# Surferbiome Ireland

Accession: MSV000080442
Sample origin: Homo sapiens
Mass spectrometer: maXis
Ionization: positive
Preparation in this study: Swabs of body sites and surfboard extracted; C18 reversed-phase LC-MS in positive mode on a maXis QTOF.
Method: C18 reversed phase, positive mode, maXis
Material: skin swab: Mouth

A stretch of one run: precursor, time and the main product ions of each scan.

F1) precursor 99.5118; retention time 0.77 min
#m/z,RA
97.023,37
96.100,16
96.041,12
96.008,72
88.022,41
88.006,51
87.002,100
78.006,15

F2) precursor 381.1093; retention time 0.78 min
#m/z,RA
324.055,39
322.932,35
283.108,34
223.096,55
211.101,42
203.053,100
200.046,38
182.092,36
173.039,34
121.064,35

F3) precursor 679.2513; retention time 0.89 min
#m/z,RA
368.141,4
367.152,6
366.138,21
365.135,100
339.109,4
338.108,17
337.105,80
302.128,4

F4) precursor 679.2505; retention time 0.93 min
#m/z,RA
367.143,12
366.140,20
365.136,100
338.109,8
337.105,60
243.097,5

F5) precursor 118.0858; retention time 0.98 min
#m/z,RA
118.086,100
91.070,17

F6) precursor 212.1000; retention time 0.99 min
#m/z,RA
195.123,11
195.067,13
192.070,8
167.072,8
150.062,22
149.085,8
149.060,100
125.059,9
106.036,8
105.033,34

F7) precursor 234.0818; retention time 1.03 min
#m/z,RA
234.084,96
217.107,62
211.931,64
199.096,100
174.986,65
167.072,70
166.041,62
160.046,86
133.106,65
127.068,60

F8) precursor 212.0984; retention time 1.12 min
#m/z,RA
212.095,5
195.120,10
195.062,7
151.036,5
150.061,20
149.059,100
110.068,5
107.049,5
105.033,44
96.078,5

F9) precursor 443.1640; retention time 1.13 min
#m/z,RA
283.152,13
265.177,13
261.113,18
257.143,15
234.084,13
233.078,100
205.102,17
185.090,17
132.101,36
95.089,13

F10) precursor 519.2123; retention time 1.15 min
#m/z,RA
353.087,28
337.101,95
302.156,31
205.096,100
204.064,31
203.100,28
189.077,38
188.072,92
177.116,30
132.076,31

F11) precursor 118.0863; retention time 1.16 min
#m/z,RA
118.085,100
99.046,24

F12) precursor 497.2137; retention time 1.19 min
#m/z,RA
365.136,9
339.104,8
338.109,29
337.106,100
335.102,7
265.009,7
209.083,8
185.080,16
182.084,7
133.047,7

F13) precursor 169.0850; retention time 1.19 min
#m/z,RA
169.084,100
154.026,56
153.087,53
152.080,53
151.158,68
129.046,56
125.095,89
125.060,61
123.080,55
111.082,64

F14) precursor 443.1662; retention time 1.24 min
#m/z,RA
441.169,11
301.289,12
255.117,11
234.081,23
233.077,100
213.009,10
188.031,11
149.054,18
132.105,12
86.096,13

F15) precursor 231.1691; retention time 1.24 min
#m/z,RA
231.169,94
215.135,50
195.109,44
179.100,82
164.044,54
153.091,52
132.101,100
131.977,45
106.036,46
105.951,47

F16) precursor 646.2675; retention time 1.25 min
#m/z,RA
365.137,15
337.104,90
332.150,12
330.117,12
317.136,16
316.128,13
315.123,43
150.060,14
149.059,100
105.040,12

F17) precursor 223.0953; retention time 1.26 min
#m/z,RA
223.097,100
205.131,77
192.106,90
183.837,80
182.079,77
177.107,79
168.073,95
165.061,75
147.123,83
135.106,85

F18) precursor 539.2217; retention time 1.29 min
#m/z,RA
481.957,8
366.144,8
365.134,14
338.105,26
337.104,100
283.149,12
225.049,8
215.181,12
149.075,8
122.035,10

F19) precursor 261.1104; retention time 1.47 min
#m/z,RA
261.111,100
244.117,18
198.113,17
197.122,14
195.098,13
144.074,12
143.104,18
139.073,11
132.100,18
86.097,24

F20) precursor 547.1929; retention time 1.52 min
#m/z,RA
407.060,7
339.107,4
338.107,24
337.106,100
233.077,14
204.988,4
199.100,4

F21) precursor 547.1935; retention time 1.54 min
#m/z,RA
365.129,6
339.109,9
338.106,24
337.105,100
337.004,6
335.287,6
234.082,6
233.077,22
188.066,5
145.049,7

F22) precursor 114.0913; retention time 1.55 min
#m/z,RA
114.092,100
98.015,30

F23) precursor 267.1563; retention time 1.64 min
#m/z,RA
267.154,100
249.151,42
221.156,33
221.109,39
213.107,32
208.969,38
195.062,34
132.101,34
130.086,38
109.063,32

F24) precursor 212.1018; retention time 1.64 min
#m/z,RA
195.097,10
194.086,5
153.092,7
150.062,10
149.060,100
106.035,7
105.033,27
95.048,5
91.123,5
89.058,7

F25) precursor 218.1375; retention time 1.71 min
#m/z,RA
215.024,29
203.143,17
201.111,41
197.012,19
195.051,18
183.102,100
165.092,32
159.101,17
141.090,21
105.034,30

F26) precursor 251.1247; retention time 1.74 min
#m/z,RA
251.124,100
233.158,36
222.071,40
221.067,33
211.052,42
207.083,32
191.082,32
185.066,33
138.047,33
86.095,35

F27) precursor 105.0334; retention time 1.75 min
#m/z,RA
105.036,100
103.051,43
96.057,44
95.050,44

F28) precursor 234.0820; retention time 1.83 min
#m/z,RA
234.079,100
224.084,34
217.112,35
216.089,35
202.032,38
181.080,44
161.091,34
153.045,34
113.020,31
111.080,35

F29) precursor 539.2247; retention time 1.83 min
#m/z,RA
449.138,7
338.107,60
337.179,8
337.105,100
334.189,7
308.229,8
252.087,8
225.136,7
225.110,11
211.150,7

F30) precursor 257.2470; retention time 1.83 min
#m/z,RA
241.156,31
240.148,36
239.148,100
197.083,32
195.029,26
181.125,28
181.088,32
163.076,49
141.088,49
133.085,39

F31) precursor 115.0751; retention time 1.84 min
#m/z,RA
115.074,100
98.062,40
97.065,63

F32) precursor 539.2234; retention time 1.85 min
#m/z,RA
367.141,8
339.175,9
338.112,17
337.105,100
315.122,9
267.091,9
225.111,24
225.073,8
198.164,9
179.002,8

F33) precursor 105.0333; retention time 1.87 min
#m/z,RA
105.034,100
90.524,30

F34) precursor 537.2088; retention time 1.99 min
#m/z,RA
365.129,5
338.144,5
338.109,22
337.158,7
337.104,100
312.112,6
225.108,11
223.092,9
191.016,5
181.051,7

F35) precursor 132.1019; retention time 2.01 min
#m/z,RA
132.104,100
115.071,11
115.007,12
113.963,12
98.948,11
95.052,10
87.100,10
86.095,38
81.891,12

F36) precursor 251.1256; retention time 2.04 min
#m/z,RA
251.126,100
233.154,22
221.067,22
217.110,40
215.124,29
174.123,21
172.898,22
169.124,23
157.102,22
139.116,21

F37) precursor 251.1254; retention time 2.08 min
#m/z,RA
251.125,100
232.135,14
217.107,13
215.127,18
199.128,11
174.026,14
143.050,12
120.080,12
117.090,12
85.065,11

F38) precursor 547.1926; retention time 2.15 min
#m/z,RA
365.134,6
339.115,7
338.109,14
337.105,100
315.111,7
285.167,8
269.138,7
245.082,8
233.077,12
187.101,9

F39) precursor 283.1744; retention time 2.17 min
#m/z,RA
249.132,57
187.045,55
183.097,62
173.026,53
150.135,60
133.088,100
120.064,55
115.077,52
111.086,58
89.058,60

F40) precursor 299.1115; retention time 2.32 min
#m/z,RA
281.109,55
268.072,80
263.061,47
262.143,45
245.120,69
209.081,62
206.117,44
192.078,47
185.078,100
143.122,64

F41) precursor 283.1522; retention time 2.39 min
#m/z,RA
283.150,100
281.139,25
265.143,37
249.152,27
247.128,24
220.058,28
219.102,22
207.103,24
189.040,21
167.103,23

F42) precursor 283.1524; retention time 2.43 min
#m/z,RA
283.149,100
268.170,14
267.160,23
267.128,14
265.140,24
249.110,17
209.114,14
205.121,16
159.118,20
95.087,13

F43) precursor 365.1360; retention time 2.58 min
#m/z,RA
365.137,100
301.137,21
257.162,22
234.125,28
173.131,32
167.100,19
167.034,24
162.072,32
153.055,20
147.118,22

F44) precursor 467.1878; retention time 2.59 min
#m/z,RA
467.188,100
447.744,7
389.196,8
267.154,11
265.137,10
265.103,9
225.110,9
191.065,9
183.064,14
137.059,11

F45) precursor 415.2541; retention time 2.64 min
#m/z,RA
415.251,100
363.130,30
335.083,21
221.140,24
199.097,25
177.112,34
163.070,29
149.060,35
133.086,60
89.058,33

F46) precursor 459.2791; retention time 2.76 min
#m/z,RA
459.272,43
457.236,54
429.762,33
403.202,35
399.347,36
249.110,100
177.052,35
175.119,48
133.084,54
115.039,49

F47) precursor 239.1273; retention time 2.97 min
#m/z,RA
239.126,79
221.083,33
205.124,23
205.092,18
187.121,21
163.077,100
151.077,18
109.109,17
105.035,32
95.046,18

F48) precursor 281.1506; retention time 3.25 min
#m/z,RA
281.149,88
265.144,83
245.170,52
187.108,100
181.088,50
155.071,77
147.080,51
141.095,43
125.094,84
121.099,41

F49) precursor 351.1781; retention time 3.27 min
#m/z,RA
351.180,100
349.200,21
333.223,12
333.177,15
267.087,11
267.051,10
221.079,10
203.128,16
151.094,12
133.101,14

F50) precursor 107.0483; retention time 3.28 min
#m/z,RA
107.049,100
105.075,10
89.963,9
82.867,11

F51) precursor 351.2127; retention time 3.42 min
#m/z,RA
351.212,100
349.198,6
349.159,13
349.125,7
335.218,7
333.202,6
235.097,5
145.097,8
121.097,5
109.027,8

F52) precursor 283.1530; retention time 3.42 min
#m/z,RA
283.153,100
266.147,35
265.171,26
265.141,47
247.130,30
223.131,41
207.126,27
119.082,31
99.045,57
97.030,28

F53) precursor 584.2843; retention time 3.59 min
#m/z,RA
584.286,61
582.382,9
581.318,10
531.307,9
337.105,17
267.160,14
259.085,10
197.131,9
184.074,100
181.049,8

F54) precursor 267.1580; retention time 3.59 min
#m/z,RA
267.156,100
249.153,25
248.139,29
231.151,24
209.115,36
145.097,22
131.085,29
107.088,26
101.061,26
83.048,24

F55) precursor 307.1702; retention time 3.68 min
#m/z,RA
307.171,100
291.115,23
213.128,47
187.111,69
181.040,23
173.101,27
159.082,34
132.057,22
131.049,45
107.047,77

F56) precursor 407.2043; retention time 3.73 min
#m/z,RA
407.204,100
405.183,18
251.126,37
248.137,10
227.126,12
221.153,11
217.157,12
189.115,12
151.074,10
125.062,11

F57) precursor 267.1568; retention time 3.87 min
#m/z,RA
267.155,100
223.082,17
210.120,21
209.111,15
191.107,16
172.117,16
151.035,15
131.086,23
107.090,15
105.034,15

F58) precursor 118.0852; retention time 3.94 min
#m/z,RA
118.153,2
118.086,100
118.056,16
118.028,22
117.105,19
117.090,18

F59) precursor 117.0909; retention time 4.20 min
#m/z,RA
117.086,95
117.019,82
117.002,100
116.064,83

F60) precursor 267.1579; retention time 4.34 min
#m/z,RA
267.157,100
235.128,18
232.808,16
231.149,19
221.158,17
214.130,17
208.114,18
175.161,17
141.095,18
135.118,17
